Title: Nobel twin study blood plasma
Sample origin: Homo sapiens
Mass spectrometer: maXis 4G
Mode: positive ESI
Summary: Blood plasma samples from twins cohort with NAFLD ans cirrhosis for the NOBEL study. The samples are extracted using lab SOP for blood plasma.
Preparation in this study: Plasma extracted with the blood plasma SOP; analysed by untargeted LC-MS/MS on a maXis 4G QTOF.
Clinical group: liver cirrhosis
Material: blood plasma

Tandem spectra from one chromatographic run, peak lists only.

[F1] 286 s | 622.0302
(102.1063, 21)
(125.9924, 41)
(150.9654, 23)
(227.9305, 27)
(232.9258, 31)
(239.1663, 22)
(245.9293, 26)
(247.9336, 35)
(269.9362, 26)
(288.9337, 25)
(289.9464, 52)
(291.9366, 25)
(301.2648, 20)
(326.8933, 22)
(329.9585, 34)
(393.9753, 34)
(427.1308, 25)
(455.9912, 44)
(475.9939, 21)
(488.2124, 20)
(494.9954, 26)
(514.7598, 24)
(520.0080, 22)
(539.9995, 128)
(557.2235, 22)
(559.0233, 23)
(620.1872, 28)
(622.0276, 1000)

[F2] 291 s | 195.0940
(83.0231, 390)
(113.9639, 1000)
(131.9734, 488)
(135.0429, 902)
(136.0500, 780)
(139.0712, 463)
(151.1236, 256)
(154.9884, 451)

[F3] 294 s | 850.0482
(107.0507, 64)
(149.0202, 91)
(153.0034, 70)
(158.9056, 64)
(161.0387, 70)
(162.9605, 72)
(166.0580, 68)
(173.0821, 78)
(175.9871, 118)
(184.0757, 64)
(246.9012, 70)
(246.9168, 70)
(252.1906, 78)
(316.1322, 70)
(445.9471, 85)
(496.7898, 70)
(498.9259, 68)
(520.8344, 74)
(583.9861, 111)
(675.9756, 82)
(676.9752, 85)
(723.3209, 76)
(731.1431, 70)
(808.0037, 1000)
(809.0020, 245)
(812.0313, 103)
(833.0872, 103)
(850.0423, 159)

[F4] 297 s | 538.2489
(121.0998, 117)
(189.0245, 139)
(230.9230, 113)
(250.1786, 152)
(277.9609, 130)
(280.7444, 161)
(309.1678, 265)
(332.9864, 135)
(344.2326, 122)
(362.9898, 126)
(365.2142, 122)
(396.4764, 156)
(397.8049, 135)
(435.2422, 156)
(452.1238, 170)
(476.0776, 126)
(498.5060, 500)
(501.1784, 148)
(502.2304, 304)
(503.2283, 200)
(507.4980, 708)
(512.1981, 161)
(516.5067, 518)
(520.2318, 244)
(521.2465, 222)
(522.2255, 178)
(526.2499, 174)
(538.2507, 1000)

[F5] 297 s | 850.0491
(194.9006, 63)
(230.1180, 74)
(246.9197, 66)
(247.9267, 63)
(279.1179, 66)
(284.0206, 71)
(327.2102, 68)
(349.9955, 68)
(357.9513, 103)
(359.9370, 90)
(382.0958, 78)
(401.1114, 80)
(416.9321, 83)
(436.2101, 71)
(447.0977, 74)
(457.9758, 63)
(513.0590, 64)
(519.2430, 63)
(538.2516, 63)
(543.9627, 69)
(548.2133, 66)
(605.5420, 71)
(624.2656, 69)
(779.3659, 81)
(807.9985, 1000)
(809.0114, 217)
(841.6418, 68)
(850.0536, 108)

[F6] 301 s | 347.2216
(79.0512, 136)
(114.9477, 112)
(151.0755, 125)
(165.0709, 115)
(165.0931, 210)
(166.0926, 112)
(176.0797, 156)
(177.0872, 224)
(185.0947, 200)
(202.1054, 173)
(203.1031, 173)
(205.1254, 278)
(207.1331, 241)
(209.0839, 112)
(212.1192, 146)
(215.1053, 132)
(250.1546, 122)
(267.0252, 132)
(268.1687, 122)
(273.0223, 142)
(278.9297, 125)
(297.1822, 115)
(318.2139, 153)
(323.0834, 139)
(329.2071, 346)
(331.1936, 166)
(335.2376, 142)
(347.2229, 1000)

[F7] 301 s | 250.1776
(109.1092, 61)
(112.9901, 87)
(119.0267, 177)
(157.0216, 87)
(165.0710, 104)
(166.8631, 99)
(179.0669, 38)
(181.0379, 90)
(187.0121, 72)
(191.1169, 93)
(194.0716, 72)
(203.0908, 55)
(222.0361, 96)
(226.9243, 49)
(231.1353, 125)
(235.1379, 93)
(240.0104, 84)
(250.1787, 1000)

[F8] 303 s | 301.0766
(91.0554, 125)
(112.9885, 115)
(175.0393, 84)
(183.0280, 121)
(187.0375, 74)
(197.0490, 98)
(201.0458, 108)
(232.9259, 77)
(238.8988, 226)
(239.1567, 94)
(255.0540, 77)
(264.2490, 98)
(266.1863, 108)
(277.0981, 91)
(284.2267, 67)
(288.3046, 121)
(299.1756, 88)
(301.0757, 1000)

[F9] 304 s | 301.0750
(85.0306, 243)
(104.9723, 138)
(109.0991, 190)
(115.1106, 157)
(116.0967, 157)
(119.9711, 205)
(129.0701, 176)
(140.0153, 152)
(141.9937, 157)
(147.1125, 133)
(149.0995, 167)
(161.0862, 124)
(162.9106, 295)
(171.0308, 119)
(178.0367, 119)
(182.0939, 129)
(204.1854, 119)
(206.8232, 233)
(210.0801, 305)
(223.0646, 114)
(239.0272, 105)
(245.2327, 190)
(248.9021, 205)
(275.2665, 152)
(283.2474, 176)
(284.3006, 133)
(285.8592, 243)
(301.0771, 1000)

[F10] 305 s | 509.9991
(95.0489, 70)
(104.1053, 78)
(123.0783, 68)
(151.0711, 68)
(177.0828, 72)
(184.0724, 288)
(184.1703, 76)
(207.1626, 66)
(209.1343, 74)
(223.2021, 68)
(232.8848, 99)
(241.0863, 62)
(304.0847, 78)
(309.2189, 82)
(311.1833, 62)
(320.9263, 107)
(326.1646, 89)
(334.2385, 1000)
(335.2420, 202)
(341.9762, 70)
(343.0222, 64)
(408.8248, 80)
(414.3136, 68)
(436.7379, 66)
(454.0768, 68)
(462.3034, 80)
(471.1607, 68)
(498.4891, 66)

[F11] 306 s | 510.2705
(76.0415, 40)
(85.0316, 41)
(89.0601, 35)
(124.9978, 35)
(175.1100, 46)
(184.0706, 164)
(204.9287, 39)
(208.1177, 50)
(222.9197, 45)
(222.9895, 50)
(228.1823, 36)
(274.1514, 51)
(334.2382, 1000)
(335.2384, 78)
(336.2586, 69)
(346.2216, 35)
(346.9914, 43)
(363.0940, 36)
(395.0772, 35)
(409.9912, 42)
(415.2989, 36)
(417.3130, 43)
(425.1867, 36)
(430.1339, 36)
(450.3102, 37)
(452.2277, 51)
(476.3929, 40)
(510.2723, 311)

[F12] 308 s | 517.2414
(105.0682, 182)
(134.9557, 145)
(152.0616, 153)
(167.0870, 132)
(199.0212, 446)
(200.0334, 203)
(201.1131, 174)
(205.1948, 124)
(207.0268, 141)
(217.1635, 136)
(220.9663, 153)
(250.9277, 132)
(263.1242, 145)
(287.0646, 149)
(295.1905, 141)
(311.1113, 165)
(335.9933, 132)
(341.2095, 231)
(346.1063, 207)
(359.2175, 207)
(370.4001, 132)
(401.0251, 136)
(443.0612, 124)
(446.9960, 145)
(471.9821, 141)
(500.3659, 149)
(507.9701, 136)
(517.2426, 1000)

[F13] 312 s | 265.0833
(132.0877, 41)
(135.0021, 41)
(152.0603, 117)
(163.1106, 49)
(165.0725, 161)
(166.0735, 91)
(167.0872, 1000)
(168.0836, 194)
(169.0914, 42)
(215.0454, 49)
(228.9986, 33)
(241.0282, 33)
(248.1721, 42)
(265.0823, 67)

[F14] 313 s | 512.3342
(80.0544, 33)
(95.0846, 34)
(99.0492, 38)
(104.1062, 244)
(124.9991, 132)
(133.0871, 51)
(155.0994, 57)
(170.1125, 42)
(173.0154, 31)
(184.0738, 622)
(185.0770, 56)
(217.0867, 36)
(221.1379, 32)
(225.0446, 34)
(233.1203, 36)
(237.2191, 31)
(252.0182, 35)
(257.8206, 32)
(258.1118, 52)
(287.0715, 43)
(292.1925, 29)
(303.1867, 35)
(334.2437, 28)
(422.6829, 33)
(489.2148, 30)
(494.3181, 94)
(495.3290, 45)
(512.3373, 1000)

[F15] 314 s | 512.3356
(97.0638, 81)
(104.0857, 62)
(104.1050, 367)
(105.1139, 94)
(133.1009, 70)
(154.9363, 49)
(179.1439, 54)
(184.0725, 945)
(185.0767, 109)
(207.9938, 76)
(223.9424, 63)
(234.9740, 52)
(243.0507, 72)
(245.0765, 88)
(250.0202, 76)
(252.0850, 72)
(259.1116, 68)
(265.2121, 59)
(286.9505, 59)
(290.9518, 59)
(293.1330, 81)
(375.0578, 55)
(409.4262, 49)
(429.3547, 52)
(436.8064, 49)
(443.3325, 49)
(510.0195, 49)
(512.3364, 1000)

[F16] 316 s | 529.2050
(89.0573, 83)
(124.9896, 71)
(136.0919, 102)
(142.8971, 65)
(155.0639, 71)
(169.0972, 62)
(179.1093, 77)
(188.0602, 73)
(197.9146, 75)
(200.0257, 83)
(207.0181, 121)
(245.0814, 110)
(265.0064, 83)
(291.1092, 88)
(293.0808, 135)
(307.1659, 88)
(329.0632, 83)
(339.9840, 73)
(345.0761, 85)
(353.1683, 536)
(354.1730, 108)
(389.0623, 81)
(472.2289, 69)
(484.5098, 88)
(485.0409, 73)
(513.8056, 96)
(519.4969, 100)
(529.2075, 1000)

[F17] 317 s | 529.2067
(86.0976, 160)
(123.1182, 141)
(181.0808, 110)
(184.9113, 117)
(191.0226, 104)
(201.0776, 101)
(205.0520, 126)
(216.9017, 101)
(256.8154, 98)
(263.2346, 120)
(269.0453, 110)
(302.8446, 101)
(307.1630, 181)
(311.8897, 107)
(320.9728, 104)
(328.1077, 132)
(333.1891, 181)
(343.0335, 138)
(368.9991, 117)
(371.1876, 101)
(443.5049, 135)
(465.6748, 104)
(480.8726, 166)
(483.1969, 132)
(507.9937, 107)
(525.1544, 144)
(526.5353, 117)
(529.2107, 1000)

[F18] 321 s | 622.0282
(122.9900, 31)
(131.0829, 26)
(160.9686, 29)
(208.9777, 34)
(210.9218, 28)
(225.0421, 31)
(229.9176, 32)
(245.9397, 42)
(248.9113, 39)
(269.9343, 82)
(270.0009, 26)
(270.9188, 39)
(274.9290, 27)
(287.9490, 58)
(288.9394, 27)
(289.9429, 32)
(290.9256, 29)
(359.1357, 27)
(393.9637, 71)
(413.9761, 47)
(455.9961, 35)
(461.0981, 27)
(471.2671, 27)
(476.0031, 30)
(477.9817, 42)
(540.0045, 140)
(606.2504, 27)
(622.0285, 1000)

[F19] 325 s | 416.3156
(77.0427, 86)
(81.0677, 112)
(119.0860, 186)
(133.0847, 84)
(154.0834, 84)
(161.1769, 91)
(163.9882, 91)
(175.1506, 107)
(186.0229, 84)
(189.1699, 107)
(190.1300, 95)
(190.8864, 122)
(205.1664, 95)
(227.1793, 88)
(262.0804, 98)
(268.2435, 91)
(276.9068, 86)
(281.2559, 88)
(295.1466, 122)
(296.9026, 86)
(308.2175, 174)
(312.9113, 103)
(341.2872, 189)
(370.0068, 143)
(371.3205, 88)
(379.0587, 95)
(388.8990, 100)
(416.3199, 1000)

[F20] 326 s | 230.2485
(124.0882, 96)
(150.0075, 136)
(152.9855, 71)
(153.0868, 82)
(161.0092, 37)
(163.0190, 99)
(173.1536, 79)
(177.1256, 71)
(189.0051, 76)
(206.0142, 116)
(207.0111, 96)
(213.9209, 116)
(215.0821, 54)
(230.2453, 1000)

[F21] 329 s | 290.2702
(118.0836, 112)
(122.0805, 142)
(173.9732, 105)
(203.1002, 116)
(233.9460, 71)
(242.0640, 112)
(242.2417, 464)
(243.2489, 71)
(249.1103, 41)
(290.2714, 1000)

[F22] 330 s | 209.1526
(83.0810, 100)
(102.0714, 146)
(107.0848, 54)
(109.9286, 175)
(110.1042, 154)
(113.8984, 137)
(125.9672, 104)
(125.9876, 162)
(128.9875, 129)
(150.0661, 92)
(150.1331, 88)
(151.0355, 67)
(152.8738, 75)
(157.9953, 188)
(165.1261, 175)
(166.9537, 67)
(167.0288, 142)
(168.9751, 121)
(179.1082, 88)
(194.1320, 112)
(207.0652, 83)
(209.1531, 1000)

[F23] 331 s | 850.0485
(86.0979, 62)
(110.0750, 62)
(153.0028, 73)
(187.1129, 96)
(221.1342, 71)
(227.9316, 103)
(233.9830, 69)
(238.1517, 91)
(255.1148, 96)
(295.9533, 69)
(319.1559, 66)
(330.0798, 68)
(334.7964, 91)
(471.9752, 71)
(513.2659, 64)
(563.7274, 87)
(590.9799, 76)
(602.0774, 78)
(616.0118, 80)
(689.2998, 69)
(695.9834, 94)
(780.6924, 92)
(807.9968, 1000)
(808.9989, 199)
(812.0972, 64)
(826.4562, 99)
(840.9703, 71)
(850.0468, 192)

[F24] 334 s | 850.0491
(86.0949, 67)
(101.1109, 80)
(175.9860, 104)
(182.9738, 69)
(225.9278, 73)
(227.9272, 80)
(240.9675, 65)
(251.1532, 103)
(262.8960, 74)
(287.1198, 71)
(320.9225, 81)
(324.9442, 69)
(358.9815, 80)
(494.2863, 150)
(495.3003, 113)
(510.2522, 89)
(606.2118, 96)
(608.4210, 80)
(645.8806, 83)
(654.2386, 67)
(675.9803, 143)
(721.4885, 71)
(764.1516, 67)
(788.8849, 65)
(808.0073, 1000)
(808.9938, 173)
(843.0068, 103)
(850.0507, 212)

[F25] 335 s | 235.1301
(99.9862, 66)
(132.9302, 66)
(136.0908, 90)
(150.0150, 73)
(154.9021, 115)
(170.9073, 73)
(170.9532, 73)
(181.2241, 122)
(189.0363, 27)
(192.9921, 105)
(193.9804, 112)
(194.9759, 88)
(197.0308, 122)
(210.9529, 71)
(219.0131, 66)
(235.1295, 1000)

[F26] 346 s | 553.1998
(104.1087, 105)
(115.9617, 82)
(171.0535, 120)
(184.0771, 82)
(186.9841, 82)
(221.0026, 92)
(230.8726, 147)
(258.9586, 80)
(265.1938, 100)
(287.2009, 135)
(308.1272, 82)
(320.9650, 85)
(321.0158, 102)
(331.1696, 190)
(340.1387, 105)
(363.1057, 97)
(377.1698, 1000)
(378.1790, 242)
(379.1972, 112)
(395.9909, 145)
(400.0256, 150)
(404.4903, 87)
(447.1776, 85)
(456.8557, 90)
(497.2299, 209)
(507.1880, 92)
(540.5113, 87)
(553.2064, 786)

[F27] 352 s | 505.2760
(138.0499, 81)
(155.0841, 70)
(179.0251, 77)
(185.1309, 70)
(189.0068, 65)
(204.9524, 70)
(217.0329, 261)
(221.1259, 72)
(255.2237, 106)
(288.0609, 88)
(307.1701, 74)
(308.1288, 92)
(309.1221, 79)
(325.7217, 104)
(329.2455, 926)
(330.2463, 200)
(346.0854, 63)
(357.1652, 72)
(357.1989, 63)
(373.1457, 83)
(399.9258, 77)
(447.2532, 72)
(472.4754, 92)
(481.1233, 65)
(487.2725, 65)
(489.2120, 70)
(494.9732, 90)
(505.2791, 1000)

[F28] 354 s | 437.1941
(83.0853, 99)
(137.0856, 86)
(144.0005, 45)
(189.1609, 41)
(191.1024, 75)
(231.0909, 64)
(248.1647, 66)
(273.9150, 45)
(275.1935, 77)
(304.9919, 58)
(311.1871, 66)
(312.0645, 64)
(312.9232, 107)
(321.1356, 54)
(331.2120, 75)
(337.2011, 41)
(339.2736, 58)
(353.1413, 62)
(357.2855, 58)
(375.0496, 43)
(377.1487, 49)
(391.2358, 51)
(398.0330, 54)
(402.1085, 43)
(402.2590, 45)
(406.9197, 41)
(419.3380, 43)
(437.1969, 1000)

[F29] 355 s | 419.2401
(89.0562, 112)
(141.0263, 84)
(201.0683, 62)
(202.1057, 81)
(209.1417, 100)
(220.9906, 74)
(229.1358, 69)
(236.9585, 81)
(274.9116, 81)
(290.2074, 62)
(291.8022, 89)
(298.2429, 100)
(300.9436, 89)
(301.0872, 65)
(303.1421, 100)
(313.2074, 62)
(326.9903, 69)
(329.1042, 67)
(329.9182, 74)
(331.2177, 62)
(345.2423, 110)
(346.1745, 67)
(356.0981, 100)
(359.2239, 96)
(375.2669, 89)
(381.3000, 72)
(417.2273, 105)
(419.2427, 1000)

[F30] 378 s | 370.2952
(83.0472, 24)
(85.0275, 364)
(86.0311, 23)
(93.0699, 23)
(121.0993, 24)
(125.0114, 25)
(125.0878, 24)
(144.1022, 29)
(155.0303, 24)
(168.1431, 23)
(191.1826, 61)
(192.1045, 23)
(209.1896, 25)
(211.9431, 24)
(234.9049, 34)
(243.8734, 22)
(253.1027, 33)
(255.1654, 22)
(266.8233, 33)
(268.2623, 107)
(269.2714, 48)
(289.0084, 27)
(291.2176, 29)
(311.2358, 48)
(312.2260, 27)
(330.2054, 33)
(333.1172, 22)
(370.2975, 1000)

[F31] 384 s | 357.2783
(90.9262, 71)
(93.0783, 63)
(95.0859, 115)
(107.0837, 65)
(123.0409, 66)
(133.0646, 129)
(133.0992, 65)
(134.0690, 86)
(135.1166, 57)
(156.0885, 73)
(159.1179, 129)
(161.1318, 171)
(173.0323, 69)
(181.1178, 61)
(215.1812, 97)
(236.1430, 94)
(246.1270, 58)
(271.1482, 58)
(271.2014, 63)
(275.1953, 65)
(290.2219, 87)
(291.9130, 84)
(314.0449, 60)
(336.9864, 74)
(339.1848, 63)
(339.2678, 73)
(355.2200, 78)
(357.2814, 1000)

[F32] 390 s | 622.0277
(79.0522, 25)
(146.9794, 54)
(164.9341, 28)
(189.9693, 24)
(206.9681, 33)
(212.9110, 40)
(245.9350, 32)
(246.9237, 54)
(247.8982, 24)
(247.9275, 34)
(251.1288, 26)
(272.9356, 36)
(274.9290, 44)
(290.9274, 34)
(305.2167, 25)
(331.9607, 55)
(332.6568, 27)
(333.9439, 31)
(335.0663, 32)
(337.1054, 36)
(351.9562, 39)
(393.9711, 57)
(435.9615, 43)
(477.9936, 41)
(540.0056, 182)
(564.2258, 31)
(564.2988, 44)
(622.0291, 1000)

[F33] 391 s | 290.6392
(86.0962, 274)
(93.0705, 310)
(118.9175, 298)
(121.0297, 595)
(128.0179, 428)
(129.0729, 607)
(161.0100, 476)
(162.9425, 381)
(173.1342, 393)
(175.0747, 548)
(184.0770, 524)
(187.0812, 440)
(189.0884, 452)
(207.2180, 417)
(208.9995, 476)
(217.1538, 322)
(224.0318, 786)
(228.8483, 452)
(233.1581, 381)
(240.1025, 1000)
(241.1120, 464)
(247.0202, 452)
(249.1255, 298)
(249.1879, 976)
(267.1523, 310)
(269.1211, 286)
(275.1717, 369)
(275.2382, 310)

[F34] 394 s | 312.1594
(84.0800, 27)
(86.0955, 55)
(112.0757, 250)
(131.0488, 115)
(135.0420, 21)
(138.0938, 23)
(141.0688, 271)
(161.0576, 54)
(164.1053, 53)
(165.1142, 29)
(169.0643, 632)
(170.0681, 75)
(197.0589, 157)
(198.0628, 24)
(199.0727, 195)
(226.9529, 22)
(227.0703, 706)
(228.0744, 125)
(229.0805, 39)
(312.1606, 1000)

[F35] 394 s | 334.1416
(104.0588, 79)
(119.0862, 71)
(149.9849, 102)
(155.1043, 87)
(212.0912, 89)
(223.1862, 58)
(257.1103, 84)
(262.0879, 97)
(264.1832, 71)
(277.1797, 105)
(284.0728, 58)
(294.0444, 94)
(305.0636, 110)
(309.9626, 45)
(313.2023, 87)
(315.2378, 123)
(322.9891, 81)
(324.0861, 92)
(332.3361, 52)
(334.1438, 1000)

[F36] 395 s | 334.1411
(91.0549, 120)
(129.0710, 94)
(135.0830, 70)
(145.1013, 100)
(154.9387, 80)
(170.0433, 171)
(173.1364, 107)
(175.0276, 84)
(185.0322, 100)
(207.0330, 94)
(211.0531, 67)
(216.0031, 97)
(218.9632, 57)
(227.1175, 127)
(228.1484, 104)
(248.1753, 94)
(249.1571, 60)
(249.9215, 137)
(255.2168, 87)
(277.0201, 114)
(285.8486, 70)
(287.8857, 87)
(290.0939, 94)
(291.1688, 74)
(302.1799, 127)
(332.3230, 114)
(334.1427, 1000)

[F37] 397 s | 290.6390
(80.9478, 168)
(86.0951, 179)
(93.0580, 151)
(104.1051, 1000)
(112.9911, 389)
(118.9202, 224)
(123.0793, 168)
(124.9983, 330)
(136.9300, 307)
(149.0366, 125)
(162.9459, 443)
(167.0185, 122)
(180.9566, 446)
(184.0724, 667)
(185.0760, 176)
(192.9578, 139)
(198.9660, 207)
(209.2145, 159)
(210.9815, 131)
(216.9787, 287)
(228.9802, 136)
(233.0048, 128)
(240.1018, 224)
(241.1063, 202)
(258.0456, 128)
(258.1845, 125)
(265.1331, 128)
(282.1485, 153)

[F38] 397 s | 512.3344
(86.0964, 57)
(104.1076, 306)
(115.0372, 67)
(124.9987, 159)
(136.9974, 67)
(169.0620, 67)
(184.0733, 1000)
(185.0750, 137)
(195.0931, 59)
(202.1098, 59)
(258.0977, 50)
(266.9201, 55)
(319.1803, 66)
(337.1069, 59)
(341.2488, 64)
(408.2570, 59)
(443.1282, 55)
(457.2444, 66)
(466.3481, 131)
(469.3642, 62)
(474.7009, 76)
(494.3326, 159)
(495.3331, 100)
(506.3540, 55)
(509.2909, 85)
(509.3258, 102)
(510.3319, 147)
(512.3375, 582)

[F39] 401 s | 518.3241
(86.0970, 69)
(103.9252, 37)
(104.1058, 612)
(105.1106, 40)
(124.9994, 79)
(146.9811, 155)
(147.1082, 34)
(184.0733, 464)
(185.0724, 35)
(240.0962, 40)
(248.0691, 30)
(260.9701, 31)
(311.2556, 72)
(320.9069, 32)
(347.9721, 31)
(413.2069, 34)
(457.2318, 733)
(458.1755, 35)
(458.2352, 215)
(494.3366, 40)
(507.5042, 39)
(509.2404, 34)
(516.3052, 1000)
(518.3278, 509)

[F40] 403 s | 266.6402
(81.0689, 211)
(104.1050, 994)
(110.0705, 217)
(112.9903, 452)
(118.9195, 470)
(121.0975, 301)
(130.9993, 211)
(136.9300, 380)
(139.0319, 253)
(149.0130, 217)
(154.9418, 319)
(157.0187, 271)
(162.9456, 554)
(168.1830, 398)
(184.0731, 1000)
(198.9673, 265)
(222.0220, 253)
(222.1489, 229)
(222.9870, 205)
(227.0228, 205)
(228.9805, 259)
(229.9796, 223)
(231.0713, 247)
(240.0971, 681)
(241.9478, 235)
(248.9142, 229)
(257.1449, 307)
(258.0394, 428)

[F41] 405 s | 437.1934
(85.0559, 89)
(99.0431, 127)
(123.0384, 86)
(131.0869, 86)
(133.0990, 89)
(135.1194, 199)
(156.1121, 92)
(216.1852, 89)
(269.1067, 84)
(276.9212, 84)
(284.1138, 94)
(301.1028, 92)
(304.8522, 100)
(308.8762, 102)
(323.2710, 240)
(324.2681, 189)
(339.2920, 89)
(357.1692, 108)
(377.1903, 121)
(384.2676, 140)
(389.6732, 132)
(393.1152, 116)
(398.9136, 137)
(416.3116, 186)
(416.3354, 218)
(417.3198, 164)
(434.1324, 92)
(437.1963, 1000)

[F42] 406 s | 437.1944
(80.9464, 116)
(153.9925, 201)
(158.9697, 197)
(211.0654, 149)
(219.0400, 129)
(222.8960, 169)
(259.0431, 116)
(285.0183, 129)
(293.1059, 153)
(298.1356, 161)
(314.1130, 108)
(319.1948, 129)
(322.9523, 120)
(323.2663, 108)
(328.9830, 125)
(353.2026, 145)
(361.2045, 100)
(362.9198, 120)
(377.1497, 108)
(381.2290, 100)
(389.1567, 104)
(392.8531, 129)
(398.2491, 133)
(409.9572, 137)
(417.3252, 301)
(435.1829, 141)
(435.2122, 116)
(437.1953, 1000)

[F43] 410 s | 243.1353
(101.9842, 48)
(115.0727, 37)
(133.0926, 30)
(139.0088, 62)
(141.0900, 49)
(161.9455, 49)
(179.0022, 42)
(183.1466, 51)
(184.1792, 85)
(185.9881, 129)
(201.8674, 62)
(202.0731, 56)
(202.8417, 65)
(207.1672, 88)
(215.0206, 113)
(227.2007, 55)
(228.2332, 39)
(229.1057, 41)
(239.0723, 81)
(241.2231, 34)
(243.1362, 1000)

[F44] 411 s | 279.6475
(86.0977, 80)
(104.1085, 76)
(112.9897, 193)
(121.1041, 113)
(130.8866, 72)
(138.9846, 93)
(145.0476, 68)
(149.1367, 82)
(162.9468, 142)
(166.0661, 128)
(172.9475, 70)
(181.0245, 130)
(182.0528, 80)
(184.0725, 1000)
(192.9653, 64)
(193.0911, 66)
(201.0229, 82)
(207.0535, 68)
(211.9472, 60)
(213.9896, 70)
(215.1097, 86)
(218.1098, 74)
(240.1023, 903)
(241.0931, 99)
(246.9823, 58)
(260.9088, 76)
(271.1332, 74)
(273.1291, 89)

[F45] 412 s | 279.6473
(81.0669, 39)
(86.0952, 189)
(95.0849, 57)
(104.1087, 98)
(112.9913, 59)
(118.9206, 56)
(124.9995, 195)
(129.0029, 41)
(130.9990, 68)
(133.0351, 47)
(136.9297, 100)
(149.0075, 43)
(162.9476, 66)
(166.1605, 38)
(172.9481, 57)
(181.0257, 184)
(184.0746, 540)
(192.9572, 97)
(198.9698, 49)
(200.0725, 54)
(201.0450, 37)
(210.9704, 66)
(219.0773, 37)
(240.1001, 1000)
(241.1008, 57)
(250.1151, 43)
(257.1026, 46)

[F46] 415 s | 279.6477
(83.0864, 517)
(86.0954, 921)
(105.0693, 259)
(109.1020, 315)
(117.9937, 180)
(118.9189, 405)
(152.1479, 427)
(158.1987, 180)
(162.9439, 697)
(165.0940, 348)
(167.0347, 202)
(181.0271, 371)
(184.0702, 831)
(196.9527, 259)
(207.0689, 393)
(209.0815, 236)
(240.0652, 371)
(240.0993, 1000)
(247.1521, 326)
(248.9633, 371)
(250.9739, 259)
(261.0698, 270)

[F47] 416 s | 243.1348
(159.9466, 78)
(205.1965, 74)
(243.1347, 1000)

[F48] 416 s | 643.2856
(104.1071, 137)
(131.0866, 65)
(133.1023, 67)
(146.9562, 57)
(149.1351, 70)
(159.1131, 62)
(162.9457, 66)
(175.1131, 67)
(184.0709, 63)
(240.1042, 106)
(265.0024, 78)
(280.1796, 56)
(283.0165, 116)
(295.1435, 54)
(363.2818, 66)
(385.2632, 62)
(399.0987, 56)
(402.2705, 58)
(403.2711, 50)
(406.1756, 62)
(407.2474, 50)
(463.2205, 125)
(481.2245, 57)
(526.2767, 66)
(575.8146, 60)
(619.4673, 52)
(641.3915, 94)
(643.2836, 1000)

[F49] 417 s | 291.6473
(102.9224, 196)
(104.1085, 286)
(112.9921, 263)
(119.0832, 295)
(124.9991, 156)
(131.0822, 174)
(135.9235, 268)
(158.0415, 210)
(162.9449, 259)
(177.0718, 152)
(180.9552, 263)
(181.0263, 420)
(184.0461, 201)
(184.0704, 1000)
(184.9795, 170)
(185.1175, 147)
(186.0142, 138)
(190.9645, 152)
(203.1044, 174)
(205.1567, 183)
(216.9781, 344)
(224.0941, 138)
(226.0172, 174)
(240.1034, 964)
(249.1822, 505)
(267.9477, 219)
(277.1566, 187)
(289.0205, 187)

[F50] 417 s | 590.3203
(93.0682, 97)
(95.0848, 104)
(104.1051, 149)
(129.0677, 85)
(133.0989, 76)
(146.9815, 501)
(147.9871, 281)
(185.1322, 121)
(194.9944, 78)
(220.0717, 78)
(240.1052, 99)
(264.0546, 76)
(316.9930, 92)
(334.0260, 90)
(363.1661, 104)
(385.2717, 192)
(386.2784, 83)
(407.2608, 87)
(408.2585, 92)
(416.2490, 121)
(457.6668, 97)
(478.3370, 123)
(508.7513, 116)
(531.2488, 562)
(532.1965, 90)
(534.9059, 106)
(588.3273, 170)
(590.3250, 1000)

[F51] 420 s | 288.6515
(80.0638, 136)
(81.0709, 192)
(97.0924, 144)
(104.1153, 136)
(117.0648, 144)
(125.0003, 396)
(152.9046, 244)
(153.0316, 144)
(157.0135, 152)
(161.0278, 136)
(170.9135, 148)
(173.9899, 140)
(175.0408, 136)
(178.9754, 156)
(180.9533, 160)
(183.9265, 164)
(184.0730, 1000)
(195.9337, 140)
(196.9333, 444)
(206.9339, 148)
(214.9409, 276)
(237.9922, 516)
(240.0966, 364)
(247.1530, 152)
(252.9560, 244)
(256.0047, 300)
(256.0928, 152)
(278.3004, 212)
